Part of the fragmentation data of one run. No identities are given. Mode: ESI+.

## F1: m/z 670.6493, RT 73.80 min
369.4178 27
414.4213 22
525.5319 11
539.9032 11
552.9458 19
553.7996 70
565.6628 14
610.6717 26
611.5646 18
612.6801 20
627.2467 11
634.7208 13
652.6033 100
653.7382 44

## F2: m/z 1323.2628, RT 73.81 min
585.5044 12
736.6345 22
738.9474 9
955.3783 11
1041.9465 13
1057.1752 10
1160.4973 11
1263.7272 24
1264.5938 9
1265.9994 12
1278.5374 26
1304.9238 41
1305.5897 100
1306.4174 22

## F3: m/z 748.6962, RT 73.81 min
130.8399 5
177.0396 5
184.0734 100
185.0759 10
186.0772 6
240.0546 5
272.8672 6
284.2477 5
377.9547 5
484.4875 5

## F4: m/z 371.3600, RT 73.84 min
136.0714 48
162.0955 47
204.1838 52
234.2184 60
244.2313 100
245.2048 81
258.2959 48
259.2130 78
260.2683 46
261.2613 45
275.3352 46
289.2912 79
353.3213 78
355.1018 55

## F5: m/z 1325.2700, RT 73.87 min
736.8467 19
764.9130 22
788.8215 21
963.0547 20
1043.8225 26
1237.6271 31
1263.6478 18
1267.6895 21
1271.6212 29
1273.9071 18
1279.6101 22
1295.2179 98
1307.4219 100
1308.2316 40

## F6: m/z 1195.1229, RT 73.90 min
271.2962 12
341.4002 12
729.5374 12
785.2150 20
840.8289 15
913.0642 25
938.1500 16
939.1622 21
1135.4019 31
1149.1351 12
1150.7100 14
1159.5558 17
1177.3831 100
1178.4346 66

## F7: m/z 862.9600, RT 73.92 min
563.6709 17
577.7235 7
582.5718 3
589.4910 8
590.7081 3
591.6362 4
603.6943 3
606.6740 3
802.8666 4
804.9637 3
818.7897 3
844.3287 21
845.0760 44
846.0002 100

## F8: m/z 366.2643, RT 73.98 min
240.1660 6
260.0763 6
306.2549 32
307.1402 9
308.2645 15
321.1985 8
322.2043 7
323.1971 10
324.2366 12
330.2365 11
331.2715 6
338.2592 6
348.2795 100
349.2781 46

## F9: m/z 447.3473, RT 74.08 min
141.0589 55
149.0284 3
287.2763 2
289.1073 100
307.2190 30
429.4539 5
431.2151 2

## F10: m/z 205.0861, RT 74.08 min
121.0284 8
132.8431 11
147.1521 10
149.1003 100
163.0135 6
186.1237 3
187.1935 56
188.1969 36
199.1979 5

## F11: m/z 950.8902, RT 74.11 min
537.6116 7
551.6912 6
649.7639 9
651.7026 100
652.5314 3
663.9318 4
677.8601 28
691.8378 12
820.1233 8
890.7655 4
892.0103 5
932.3644 4
933.0475 18
933.9984 23

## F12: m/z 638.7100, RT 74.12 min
297.3349 2
324.3627 20
325.3662 26
326.3696 7
328.3575 2
329.3610 3
352.3939 17
353.3974 27
354.4005 7
357.3920 3
381.4285 2
619.6956 21
620.6986 19
638.7092 100

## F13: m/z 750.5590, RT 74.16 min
390.3582 31
576.8136 18
604.8663 16
632.9153 21
663.1306 17
690.5632 23
692.7622 11
706.8087 11
707.6527 38
714.9414 12
715.9161 12
732.1057 39
732.8409 100
733.6195 31

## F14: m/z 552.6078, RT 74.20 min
296.3714 45
496.4047 12
534.6915 100
535.6927 50

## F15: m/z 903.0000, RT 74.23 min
577.6316 5
601.6807 3
603.6179 100
604.6766 2
605.6255 4
629.7250 3
867.9817 2
885.1892 9
885.9944 38

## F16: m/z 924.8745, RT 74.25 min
549.5441 10
601.6569 21
603.7776 24
625.7975 24
651.6475 39
821.7864 9
839.8936 10
864.7933 20
866.9181 12
889.8203 9
906.4191 43
907.0680 100
908.1044 55
908.9487 11

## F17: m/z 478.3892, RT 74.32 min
360.0689 6
361.2484 7
418.3569 34
419.2886 11
420.2732 15
434.6847 10
436.3585 6
437.2266 6
442.3203 6
443.3659 16
459.6663 16
460.4197 100
461.3429 61
469.7530 8

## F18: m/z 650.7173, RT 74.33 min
328.3692 100
329.0749 4
356.4330 15
632.7137 7
633.6848 3

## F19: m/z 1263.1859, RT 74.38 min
311.3199 7
323.3814 8
613.6908 7
755.7201 9
918.1023 6
968.1350 8
986.1014 12
1010.4673 7
1028.0953 8
1203.3583 7
1205.3441 8
1232.9700 13
1245.4824 29
1246.2958 100

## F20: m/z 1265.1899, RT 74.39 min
517.8021 6
529.6306 7
532.8533 8
578.6501 9
609.7511 6
704.8589 7
987.2438 6
1029.1956 9
1189.2045 11
1205.4535 22
1235.0778 7
1246.6259 13
1247.5205 44
1248.4156 100

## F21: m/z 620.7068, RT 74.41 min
602.6660 100

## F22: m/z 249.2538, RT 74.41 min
118.1228 39
132.1383 100

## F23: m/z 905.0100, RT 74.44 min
577.6769 15
579.6395 4
603.0572 3
603.6683 52
604.6509 28
605.6934 100
606.7725 3
607.7518 3
631.6978 10
869.9673 2
886.2378 2
887.1858 17
888.0563 55

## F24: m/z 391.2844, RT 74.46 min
71.0897 12
113.1357 32
148.9648 84
166.9826 15
261.1411 18
279.1282 100
331.2253 2
373.2524 5
374.3503 2

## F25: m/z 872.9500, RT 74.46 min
95.0854 3
109.1011 5
111.1162 2
125.1329 2
184.0734 95
185.0762 8
573.4867 6
575.5027 7
601.5150 5
603.5325 4
677.7950 2
716.7173 2
854.9246 5
872.9554 100

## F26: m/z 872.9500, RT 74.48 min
184.1259 9
549.6719 7
573.5547 25
575.1147 8
575.7471 24
601.7545 15
603.5707 23
687.8387 18
811.2247 6
812.8885 11
837.5448 9
838.1975 15
855.0543 95
855.9926 100

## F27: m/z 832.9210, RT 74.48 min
97.1018 4
111.1161 3
157.0455 3
184.0735 98
185.0780 7
272.2948 4
300.3258 9
328.3581 5
347.7342 3
356.0687 4
356.3868 5
547.2846 3
814.8983 6
832.9243 100

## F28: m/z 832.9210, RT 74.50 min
184.1598 9
355.1641 28
356.1974 31
429.2012 10
590.7579 9
709.0419 10
772.7727 13
773.7921 22
774.7758 9
797.0452 9
798.0369 9
800.8717 11
814.9364 97
816.0366 100

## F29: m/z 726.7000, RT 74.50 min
106.8908 3
109.1005 4
118.1227 9
337.2734 31
339.2897 6
363.2896 26
364.2616 6
390.2749 3
581.6471 4
595.1925 3
595.6494 4
608.6688 19
609.6738 100
667.5005 4

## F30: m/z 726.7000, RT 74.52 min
363.2009 10
364.3588 31
370.3788 11
388.2557 6
390.3753 29
581.7192 8
608.8038 33
609.8279 100
628.6566 5
667.6879 12
668.7352 8
683.5786 7
708.7357 43
709.6332 29

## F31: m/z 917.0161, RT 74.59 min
95.0856 11
97.1011 13
109.1011 12
111.1172 13
123.1174 10
184.0728 8
237.2758 6
356.1035 13
448.5304 6
592.2474 7
603.5294 12
617.5508 14
899.0057 7
917.0109 100

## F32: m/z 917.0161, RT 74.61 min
356.2159 6
576.8014 3
589.6407 4
603.6693 10
604.8094 4
617.7640 16
643.6899 4
857.0908 6
880.9119 3
881.9662 13
884.7942 4
898.9232 51
900.0220 100
900.6700 6

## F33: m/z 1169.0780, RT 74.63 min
532.1154 13
854.0422 15
913.1290 68
945.6377 18
959.0173 14
972.8671 16
1079.4982 14
1106.3225 19
1107.3239 25
1109.2678 17
1123.5001 22
1133.3871 25
1151.2223 100
1151.9547 47

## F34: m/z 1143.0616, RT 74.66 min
442.2734 17
540.6159 14
749.6576 19
785.1981 25
808.6869 54
887.5271 18
891.6161 44
989.9552 15
1012.2916 20
1017.3663 15
1052.3196 19
1083.2288 61
1125.2351 100
1126.3866 30

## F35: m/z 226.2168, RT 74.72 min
86.1045 24
122.1465 3
123.1672 3
126.1704 2
142.1700 4
155.1046 3
165.1271 2
166.1638 32
167.1455 100
168.0741 5
169.1774 2
184.2332 8
208.1525 37
209.1652 12

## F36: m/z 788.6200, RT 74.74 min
184.0264 100
184.9435 9
503.7784 5
504.6768 5
519.6918 7
520.6486 9
522.6633 5
533.6961 6
534.6188 5
603.6189 28
730.6106 11
769.9591 11
770.8523 32
771.7675 10

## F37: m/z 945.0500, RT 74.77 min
95.0857 38
97.1015 33
109.1012 38
123.1167 22
184.0757 18
191.7930 17
230.7350 19
258.3196 17
299.1576 18
339.3651 18
356.1060 20
741.1006 18
909.0637 18
945.0461 100

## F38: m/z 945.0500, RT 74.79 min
645.8182 3
673.8666 3
696.8591 3
884.4193 4
885.2841 8
886.2673 2
887.0635 2
903.2887 2
908.7861 3
910.3164 7
926.2111 9
927.0930 31
928.0870 100

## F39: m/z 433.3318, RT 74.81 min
127.1589 27
141.1159 43
149.0789 11
275.0692 57
289.2297 70
293.2725 20
307.2559 18
318.9443 11
320.9602 100
322.9895 70
373.2577 24
375.3989 14
415.3323 86
416.4251 36

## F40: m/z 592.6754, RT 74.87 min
591.6642 22
592.3859 1
592.4295 1
592.4730 1
592.5112 1
592.6753 100
592.8261 1
592.8622 1
592.9086 1

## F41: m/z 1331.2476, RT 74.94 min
395.4372 9
399.3145 7
505.7077 8
521.5024 8
803.9576 8
818.9426 10
919.2539 7
1041.2251 12
1159.2960 8
1233.5698 7
1259.5396 10
1273.6198 7
1314.7522 14
1315.4569 100

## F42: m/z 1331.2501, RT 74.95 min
529.6805 5
599.7268 8
638.8478 6
664.9136 7
665.9682 10
669.7169 8
748.0688 5
816.1895 6
892.3208 6
900.1479 7
903.9326 5
1206.5392 7
1313.7065 15
1314.4902 100

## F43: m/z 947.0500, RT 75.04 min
240.2547 3
624.8971 3
647.7716 4
693.0315 3
847.8405 2
857.4363 3
886.9635 6
887.9224 5
889.0123 3
903.7015 3
910.8969 4
912.0570 3
928.9413 23
930.1393 100

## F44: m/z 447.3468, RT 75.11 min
85.0786 15
99.0818 15
141.0846 66
149.1176 5
287.7391 3
289.1592 100
307.2579 35
429.4196 7
431.1780 6

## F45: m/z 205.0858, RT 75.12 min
85.0513 5
117.8986 3
121.0954 4
123.1451 28
129.8369 20
133.0372 4
135.1812 43
137.0924 4
147.0684 30
149.1426 100
159.8217 4
163.0536 11
186.1637 8
188.2043 17

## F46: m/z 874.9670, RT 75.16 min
549.6184 8
562.6353 7
575.5856 100
576.8208 6
577.6191 36
601.6772 16
603.7394 67
618.8724 8
689.8757 8
814.9402 8
816.9047 7
839.9880 10
857.1621 61
858.0446 94

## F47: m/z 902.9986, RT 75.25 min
577.6025 4
590.8195 8
591.9008 2
601.6293 4
603.6245 100
605.6882 4
629.7272 4
646.8306 4
647.8701 2
867.9539 2
884.5725 3
885.2084 22
886.1023 61

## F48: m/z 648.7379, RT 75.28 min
647.7278 11
648.3591 1
648.4576 1
648.5082 1
648.5466 1
648.7387 100
648.9556 1
649.0039 1

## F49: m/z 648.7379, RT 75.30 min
630.6987 100

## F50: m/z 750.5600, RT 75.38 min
390.4409 19
412.3065 16
626.7833 14
652.7537 14
676.7468 16
690.3939 21
691.0245 12
694.9778 15
707.6888 100
714.8569 12
730.8162 11
732.1967 45
732.8252 84
733.4991 24

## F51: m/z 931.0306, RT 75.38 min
324.3628 2
352.3937 4
590.6617 3
604.6743 2
618.6919 30
619.6960 4
622.6865 3
632.7092 1
646.7227 15
647.7263 2
674.7536 2
913.0206 16
914.0222 5
931.0311 100

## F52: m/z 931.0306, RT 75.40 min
603.7499 19
605.7551 8
618.8013 15
619.8370 11
629.7349 23
631.6675 47
646.8977 8
647.9144 5
913.1957 66
914.1595 100

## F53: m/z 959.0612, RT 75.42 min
356.2995 4
603.6434 6
631.6876 7
633.7944 6
657.7582 7
659.8359 17
808.8440 3
899.0413 9
901.1249 4
913.2527 4
923.1621 7
924.1777 8
940.9976 24
942.0774 100

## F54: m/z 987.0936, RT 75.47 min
603.6284 6
631.7231 3
687.8260 8
892.7307 2
926.8082 2
927.8298 4
928.9014 3
945.3641 2
951.2151 2
952.1747 4
968.4287 7
969.2435 27
970.1997 100
970.9445 3

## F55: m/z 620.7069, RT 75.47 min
284.3314 2
340.3933 1
620.7071 100

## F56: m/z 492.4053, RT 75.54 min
360.8093 7
404.1928 8
432.2422 46
433.2012 18
434.2563 26
446.4904 9
447.4653 84
448.3606 9
449.3289 8
450.4610 7
457.3389 8
474.4641 100
475.3751 56
483.9736 8

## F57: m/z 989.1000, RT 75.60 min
603.6693 5
605.7377 7
687.7978 7
689.8508 10
915.0631 5
926.2252 4
929.2543 14
930.6462 8
953.0461 6
954.1056 8
958.0432 4
970.2637 5
971.2550 51
972.2109 100

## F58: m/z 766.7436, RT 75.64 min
390.3374 8
625.6351 23
626.7122 8
679.9950 5
692.7412 5
695.5321 6
706.7228 12
707.6057 25
708.6754 7
723.6071 58
724.6539 12
748.5740 32
749.6631 100
750.6683 13

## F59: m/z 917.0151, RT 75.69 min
577.4551 5
603.6722 11
617.6872 14
843.7651 6
856.8787 22
857.7482 8
858.9318 9
873.5403 8
874.1718 5
881.0322 7
882.0450 6
883.2971 5
899.1166 63
900.1061 100

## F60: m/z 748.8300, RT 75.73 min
184.0737 39
185.0770 4
282.3162 4
300.3264 100
338.3785 36
618.6917 2
660.7380 3
748.8348 10

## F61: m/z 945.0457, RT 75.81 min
295.1810 2
605.4769 2
631.6803 3
643.8535 2
741.8481 2
831.1031 2
857.0151 2
870.8113 2
871.9364 2
885.1027 6
886.6273 2
926.2506 5
927.0624 38
928.1538 100

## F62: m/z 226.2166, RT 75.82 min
98.0857 2
100.1276 16
141.1740 17
150.1566 28
166.1633 28
167.1286 100
167.9582 9
169.1468 3
180.7873 4
182.1413 5
184.2199 13
198.2043 4
208.1670 43
209.2110 19

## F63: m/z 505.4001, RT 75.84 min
283.3051 8
329.3277 6
417.2564 9
445.4054 29
446.3988 5
447.3527 13
448.2225 5
461.4656 10
463.3086 7
469.5394 13
487.5039 100
488.4949 23
489.3400 7
497.0437 5

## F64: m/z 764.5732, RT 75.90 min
272.8933 17
300.3398 13
310.3811 8
340.3999 15
357.4330 9
623.4827 9
704.5658 20
705.3853 10
706.4999 12
721.4678 11
737.2267 8
745.8651 27
746.8153 100
747.7920 25

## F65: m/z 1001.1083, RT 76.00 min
371.2983 10
506.6144 11
630.6506 10
759.9587 13
760.8672 18
886.7388 14
899.3995 10
941.1401 22
942.1499 11
953.2595 14
958.4432 10
959.5062 16
983.2021 74
984.3011 100

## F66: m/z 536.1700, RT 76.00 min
149.0451 36
167.0558 13
221.0847 9
223.0640 8
239.0954 5
281.0516 48
299.0622 100
341.0190 6
344.9773 11
359.0291 15
415.0371 54
417.8575 15
476.8706 35
503.1074 12

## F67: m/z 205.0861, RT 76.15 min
109.9361 47
121.1017 89
130.1246 63
135.1166 100
149.1321 78
151.9211 50
167.8312 54
175.9460 53
187.1122 67

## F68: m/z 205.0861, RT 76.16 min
86.0878 4
119.1582 7
131.0219 8
145.1592 19
147.0845 7
149.0185 100
149.8084 17
152.0715 4
163.0464 17
187.1748 85
188.1306 7

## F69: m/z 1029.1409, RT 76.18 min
323.3777 6
907.0878 5
968.9833 9
971.6948 7
981.1167 5
987.2323 7
995.2118 8
999.2939 7
1006.7228 6
1011.1088 78
1012.2749 100
1013.1687 5
1019.8542 7
1020.6334 6

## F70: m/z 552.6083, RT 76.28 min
297.3627 8
496.4388 14
534.7217 100
535.7327 58

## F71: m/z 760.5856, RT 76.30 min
184.0593 100
281.1051 3
283.1171 2
504.2664 3
505.2961 7
547.5002 2
619.7532 2
700.8293 2
702.6851 6
741.8414 4
742.8594 15
743.7225 4

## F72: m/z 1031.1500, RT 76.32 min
802.0990 6
815.3702 5
873.4792 4
886.6627 4
914.1456 4
969.7633 6
984.7349 5
995.9935 4
998.4945 5
1001.2037 6
1012.9250 57
1014.1788 52
1022.8202 4
1031.1427 100

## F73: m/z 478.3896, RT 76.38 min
102.1277 4
111.1404 3
145.8545 4
145.8880 3
169.1248 4
263.9010 11
301.2253 4
304.9044 12
322.9150 30
337.6889 4
357.0194 3
360.8391 38
418.8590 11
419.8531 100

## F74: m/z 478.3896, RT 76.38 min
361.1237 14
364.4167 8
418.2747 29
419.2385 48
420.3147 31
420.9726 23
433.4414 13
434.4654 18
435.4117 8
442.5359 16
443.3822 9
448.8265 16
460.4154 100
461.3960 76

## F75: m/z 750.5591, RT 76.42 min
361.3524 7
387.1810 10
390.3325 22
595.9591 19
626.7052 21
663.8492 8
689.7466 13
690.6458 10
692.7970 27
706.9534 14
707.6266 100
732.0175 23
732.8748 74
733.7821 15

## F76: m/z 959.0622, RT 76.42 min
97.1014 2
106.8929 3
135.1174 2
238.7640 2
340.8969 2
352.3946 8
356.1078 3
632.7029 3
646.7234 58
647.7293 15
650.7214 4
941.0520 21
942.0557 11
959.0638 100

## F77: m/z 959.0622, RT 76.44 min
605.7383 7
632.8898 6
633.8428 7
646.9243 15
647.8671 11
657.7094 6
658.7542 5
659.8021 11
899.1622 7
900.0088 6
900.8870 5
923.9785 12
941.0867 60
942.1471 100

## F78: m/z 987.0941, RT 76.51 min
389.4796 2
422.1665 3
603.6730 6
687.7920 6
913.8250 2
926.0334 3
926.9586 4
928.0356 6
930.8911 4
940.8535 4
951.3052 3
968.3997 7
969.3221 40
970.2721 100

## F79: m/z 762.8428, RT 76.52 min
124.9998 3
184.0734 100
185.0770 20
186.0776 8
338.3781 4
356.3887 99
762.8484 7

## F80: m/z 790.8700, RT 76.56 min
184.0463 2
300.3445 100
338.3611 3
605.6376 24
772.8527 12
773.8218 6

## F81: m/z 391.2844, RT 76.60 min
113.0565 34
149.0013 87
166.9984 21
261.0337 21
279.1155 100
280.0060 2
331.2325 3
373.2180 9
374.2878 2

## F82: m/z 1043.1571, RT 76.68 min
758.9978 10
789.9368 8
837.8599 8
969.0605 11
982.1259 11
982.9998 10
983.6472 12
984.7557 10
998.9657 8
999.7305 10
1007.4967 13
1011.3828 9
1025.1758 100
1026.1937 81

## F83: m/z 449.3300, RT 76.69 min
141.0271 28
142.1194 20
143.1505 11
289.0827 30
290.2711 57
291.2283 38
309.1841 18
389.2751 40
391.2089 22
404.8788 12
430.8096 15
431.4515 100
432.3575 23
433.2648 9

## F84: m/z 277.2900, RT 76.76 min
132.1144 38
146.1740 100
217.1989 2
235.2609 3
259.2776 11
260.2381 2

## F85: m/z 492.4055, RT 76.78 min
431.4894 10
432.2252 28
434.3021 30
435.4123 16
446.5485 10
447.3925 78
448.2059 15
450.3357 9
451.2730 12
456.3737 13
457.4149 13
474.4763 100
475.4738 29
483.6597 18

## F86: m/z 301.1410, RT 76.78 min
180.1068 1
234.8985 1
240.2323 6
241.1564 1
245.0788 1
258.8992 3
276.9097 3
277.8263 3
282.3162 2
283.2025 1
283.2389 1
283.3170 1
294.8290 2
301.1415 100

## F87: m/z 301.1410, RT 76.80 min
173.1572 11
197.7782 9
215.1754 9
216.2621 8
227.2047 8
240.2182 40
241.1133 56
243.1954 16
257.2453 20
259.2291 25
265.2119 9
274.2787 7
283.2694 100
284.2662 11

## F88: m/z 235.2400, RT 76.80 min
105.0336 3
118.1229 100
156.9998 2
179.1068 3
193.0206 7
207.0808 3

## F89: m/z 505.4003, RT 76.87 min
281.1418 9
364.4010 11
402.2858 8
417.3606 17
420.1353 11
445.2436 45
447.2469 23
459.3301 9
461.4523 14
463.2925 13
469.4218 9
487.4627 100
488.3582 33
497.0088 17

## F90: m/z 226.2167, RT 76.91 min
86.1202 25
123.1301 4
127.1041 4
138.1562 3
140.1344 3
142.1385 3
150.1464 23
166.1200 45
167.1496 100
168.0061 8
180.1917 4
184.1786 15
208.1780 36
209.1921 20

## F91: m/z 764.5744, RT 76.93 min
184.1317 12
521.3296 18
640.6979 13
641.9459 13
679.6016 15
704.1420 21
704.9283 26
705.5776 21
706.6637 34
721.8036 35
728.6653 17
746.7296 100
747.6643 37
748.6133 14

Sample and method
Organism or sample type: Homo sapiens
MS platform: LTQ Orbitrap Velos
Material: primary human airway epithelial cells
Treatment: icMERS-CoV infection
Extract: MPLEx chloroform/methanol, lipid phase
Time: 12 h
Method: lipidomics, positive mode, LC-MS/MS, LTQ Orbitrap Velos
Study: Primary human airway epithelial cells lipidome response to an icMERS coronavirus
Keywords: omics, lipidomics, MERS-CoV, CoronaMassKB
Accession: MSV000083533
